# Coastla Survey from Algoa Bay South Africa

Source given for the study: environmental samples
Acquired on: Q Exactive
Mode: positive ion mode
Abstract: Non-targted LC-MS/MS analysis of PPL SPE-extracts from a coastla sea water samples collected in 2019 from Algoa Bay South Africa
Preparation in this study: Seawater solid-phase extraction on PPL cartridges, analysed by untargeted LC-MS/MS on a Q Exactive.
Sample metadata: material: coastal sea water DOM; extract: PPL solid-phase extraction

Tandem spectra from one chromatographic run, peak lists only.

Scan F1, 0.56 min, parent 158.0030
strong (>30%): 97.008 106.992 125.003
medium (5-30%): 78.998 111.969
weak (<5%): 158.003

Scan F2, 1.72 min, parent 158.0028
strong (>30%): 97.008 106.992 125.003
medium (5-30%): 78.998 140.143
weak (<5%): 98.097 158.003

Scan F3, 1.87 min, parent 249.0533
strong (>30%): 130.041 131.045

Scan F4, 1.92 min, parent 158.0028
strong (>30%): 97.008 106.992 125.003
medium (5-30%): 78.998 140.143
weak (<5%): 81.070 98.061 98.097 123.117 140.107 158.003

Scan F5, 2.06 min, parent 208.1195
strong (>30%): 91.055
medium (5-30%): 116.071 136.062

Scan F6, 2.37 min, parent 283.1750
strong (>30%): 89.060 133.086
medium (5-30%): 177.113 263.107 265.119 265.157
weak (<5%): 87.045 220.096

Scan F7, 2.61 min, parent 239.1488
strong (>30%): 89.060 133.086
medium (5-30%): 91.055 179.118 207.051 221.133
weak (<5%): 109.065 119.086 151.097 161.096 172.060 177.113 207.113 222.111

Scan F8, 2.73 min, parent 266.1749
strong (>30%): 91.055
medium (5-30%): 131.070 136.112 174.113
weak (<5%): 156.102 158.117 248.123 248.159

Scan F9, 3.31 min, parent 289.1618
strong (>30%): 289.161
medium (5-30%): 231.120

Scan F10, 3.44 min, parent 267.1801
strong (>30%): 75.045 89.060 103.039 103.076 115.076 117.055 133.086
medium (5-30%): 87.045 97.065 99.081 113.060 147.102 173.118 191.128

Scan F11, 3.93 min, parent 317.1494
strong (>30%): 138.091 155.094 162.055
medium (5-30%): 140.071 154.086 156.102 299.102 299.138
weak (<5%): 95.050 109.065 126.092 239.117 257.128 259.115

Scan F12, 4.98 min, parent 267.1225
strong (>30%): 119.086 133.101 161.096 175.112 189.091 189.127 203.107 203.143 207.101 221.117 231.138 249.112 249.149 267.119

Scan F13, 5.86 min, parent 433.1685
strong (>30%): 433.167
medium (5-30%): 167.085 168.089 361.220 375.162
weak (<5%): 107.087 123.081 135.080 149.096 161.096 317.157 361.182 415.167 415.223

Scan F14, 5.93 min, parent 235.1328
strong (>30%): 119.086 133.101 147.117 161.096 175.111 189.127 217.086 217.122 235.131
medium (5-30%): 105.070 107.086 147.081 175.075 189.091

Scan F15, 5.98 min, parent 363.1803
strong (>30%): 285.149 299.164 327.160 345.171 363.183
medium (5-30%): 173.096 225.127 229.122 243.137 257.154 271.134 303.160 317.175 345.133

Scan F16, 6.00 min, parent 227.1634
strong (>30%): 170.104 171.107
weak (<5%): 114.066

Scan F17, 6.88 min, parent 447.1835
strong (>30%): 447.184
medium (5-30%): 389.178

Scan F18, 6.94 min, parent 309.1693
strong (>30%): 133.101 157.101 175.112 203.107 217.122 231.138 245.154 249.149 259.135 263.164 273.149 277.152 291.159 309.173

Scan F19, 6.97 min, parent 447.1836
strong (>30%): 447.186
medium (5-30%): 389.178

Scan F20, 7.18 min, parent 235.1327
strong (>30%): 105.070 119.086 133.101 147.117 161.096 161.132 175.075 175.112 189.127 217.122 217.158 235.131
medium (5-30%): 117.055 217.087

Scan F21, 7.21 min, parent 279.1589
strong (>30%): 117.055 145.101 159.117 173.132 187.112 201.127 219.102 219.138 229.122 233.156 247.135 261.151 279.162
medium (5-30%): 205.122

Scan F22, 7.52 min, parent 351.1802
strong (>30%): 95.086 107.086 119.086 133.101 213.127 245.154 273.149 287.164 305.175 315.159 315.196 333.169 333.207 351.178

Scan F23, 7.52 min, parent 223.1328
strong (>30%): 107.086 121.101 135.117 145.101 149.096 163.112 177.127 191.106 205.122 223.131
medium (5-30%): 93.070 119.086 135.080 159.117

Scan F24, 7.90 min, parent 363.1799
strong (>30%): 107.086 285.148 299.164 317.175 345.169 345.206 363.178
medium (5-30%): 95.086 119.086 123.081 135.080 257.153 303.159 331.155

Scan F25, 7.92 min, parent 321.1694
strong (>30%): 91.055 201.127 243.137 257.153 261.147 275.163 289.143 303.158 303.194 321.167
medium (5-30%): 107.086 145.101 215.143 229.123

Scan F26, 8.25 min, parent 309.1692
strong (>30%): 107.086 119.086 171.117 175.112 189.127 217.122 231.138 245.154 249.148 259.133 277.144 291.159 291.195 309.172

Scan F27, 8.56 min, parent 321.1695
strong (>30%): 95.086 107.086 121.101 201.127 205.122 209.081 215.143 243.138 261.149 275.164 289.144 303.159 303.195 321.168

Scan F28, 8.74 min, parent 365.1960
strong (>30%): 95.086 107.086 117.055 119.086 121.101 133.101 135.081 145.101 231.138 287.164 305.175 333.170 347.184 365.193

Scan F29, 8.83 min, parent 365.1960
strong (>30%): 81.071 95.086 107.086 117.055 119.086 121.101 123.081 133.101 145.101 149.096 287.164 305.175 347.185 365.194

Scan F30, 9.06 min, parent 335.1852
strong (>30%): 95.086 107.086 119.086 121.101 133.101 159.117 243.138 257.154 275.165 285.149 303.160 317.174 317.211 335.183

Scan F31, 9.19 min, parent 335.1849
strong (>30%): 95.086 107.086 119.086 121.101 133.101 145.101 229.159 243.139 257.154 275.164 303.159 317.174 317.211 335.182

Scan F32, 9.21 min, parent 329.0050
strong (>30%): 98.985
medium (5-30%): 174.992 176.989
weak (<5%): 117.055

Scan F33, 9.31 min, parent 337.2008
strong (>30%): 81.071 93.070 95.086 107.086 119.086 121.101 123.117 133.101 245.154 259.169 287.164 305.174 319.190 337.198

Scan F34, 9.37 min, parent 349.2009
strong (>30%): 81.070 95.086 107.086 109.101 119.086 121.101 135.080 145.101 271.170 299.165 303.196 317.175 331.190 349.205

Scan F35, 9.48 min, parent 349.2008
strong (>30%): 95.086 107.086 119.086 121.101 133.101 171.117 257.190 271.169 285.185 289.180 299.164 317.174 331.190 349.203

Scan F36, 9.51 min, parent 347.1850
strong (>30%): 129.018 251.180 269.190 315.196 329.174 347.183
medium (5-30%): 95.086 107.086 109.102 121.101 269.154 287.165 315.159 329.212

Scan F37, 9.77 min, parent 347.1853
strong (>30%): 81.071 95.086 107.086 109.102 119.086 121.101 255.138 269.154 287.164 315.159 315.196 329.174 329.212 347.183

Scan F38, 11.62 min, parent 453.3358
strong (>30%): 81.071 83.086 93.070 95.086 107.086 109.101 119.086 121.101 123.117 133.101 135.117 137.132 147.117 149.133

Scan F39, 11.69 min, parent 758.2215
strong (>30%): 167.055 299.062 359.028
medium (5-30%): 91.058 149.045 221.085 225.043 239.095 281.051 285.010 344.977 355.070 415.037 429.089

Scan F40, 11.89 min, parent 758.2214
strong (>30%): 91.058 167.055 299.062 359.029
medium (5-30%): 149.045 221.084 225.043 239.095 281.051 285.010 344.977 355.069 415.036 429.089

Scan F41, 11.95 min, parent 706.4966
strong (>30%): 383.141 439.203 495.266 551.328 607.391 663.453
medium (5-30%): 327.078
weak (<5%): 95.086

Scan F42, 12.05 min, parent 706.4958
strong (>30%): 383.141 439.203 495.266 551.329 607.391
medium (5-30%): 327.078 663.454

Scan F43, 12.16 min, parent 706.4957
strong (>30%): 383.141 439.203 495.266 551.329 607.391 663.454
medium (5-30%): 327.078
weak (<5%): 81.071 95.086

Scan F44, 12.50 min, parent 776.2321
strong (>30%): 91.058 285.010 299.062 355.070 359.028
medium (5-30%): 149.045 167.055 223.064 225.043 268.978 281.051 371.101 373.081 429.089

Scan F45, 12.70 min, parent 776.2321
strong (>30%): 91.058 223.064 285.010 299.062 355.070 359.029
medium (5-30%): 149.045 167.056 225.043 268.979 281.052 371.102 373.080 429.088

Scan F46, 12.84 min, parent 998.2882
strong (>30%): 91.058 285.009 299.062 355.070 359.028 429.090
medium (5-30%): 149.044 167.056 223.064 225.043 268.979 281.051 303.021 371.100

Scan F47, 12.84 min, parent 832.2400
strong (>30%): 91.058 239.094 285.010 299.062 355.070
medium (5-30%): 149.045 167.055 221.084 225.043 268.978 344.978 359.029 373.079 415.036

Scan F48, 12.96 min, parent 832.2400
strong (>30%): 91.058 167.056 239.095 285.010 299.061 355.070
medium (5-30%): 149.045 221.084 225.043 268.979 281.051 344.976 359.029 373.080

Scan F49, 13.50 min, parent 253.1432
strong (>30%): 119.086 121.101 133.101 147.117 161.096 161.133 175.112 189.127 193.122 207.137 217.123 235.132 235.169 253.141

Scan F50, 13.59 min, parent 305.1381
strong (>30%): 90.977 157.101 171.117 199.112 217.122 245.117 245.153 259.134 259.170 287.129 287.165 305.139
medium (5-30%): 231.138 241.159

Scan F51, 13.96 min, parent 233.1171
strong (>30%): 105.070 131.086 145.101 159.081 159.117 173.096 173.133 187.112 187.148 215.106 215.143 233.114
medium (5-30%): 119.086 191.106

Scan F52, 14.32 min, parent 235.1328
strong (>30%): 105.070 119.086 133.101 147.117 161.096 161.132 175.075 175.112 189.090 189.127 217.085 217.122 217.158 235.131

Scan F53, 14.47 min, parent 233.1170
strong (>30%): 105.070 131.086 145.101 159.081 159.117 173.096 173.133 187.112 187.148 215.106 215.143 233.114
medium (5-30%): 119.086 215.069

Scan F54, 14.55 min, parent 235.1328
strong (>30%): 105.070 119.086 133.101 147.117 161.096 161.133 175.075 175.112 189.091 189.127 217.086 217.122 217.158 235.130

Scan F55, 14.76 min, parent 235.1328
strong (>30%): 105.070 119.086 133.101 147.117 161.096 161.132 175.075 175.112 175.148 189.128 217.085 217.122 217.158 235.131

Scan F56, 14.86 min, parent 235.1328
strong (>30%): 105.070 119.086 133.101 147.117 161.096 161.133 175.075 175.112 189.091 189.127 217.085 217.122 217.158 235.131
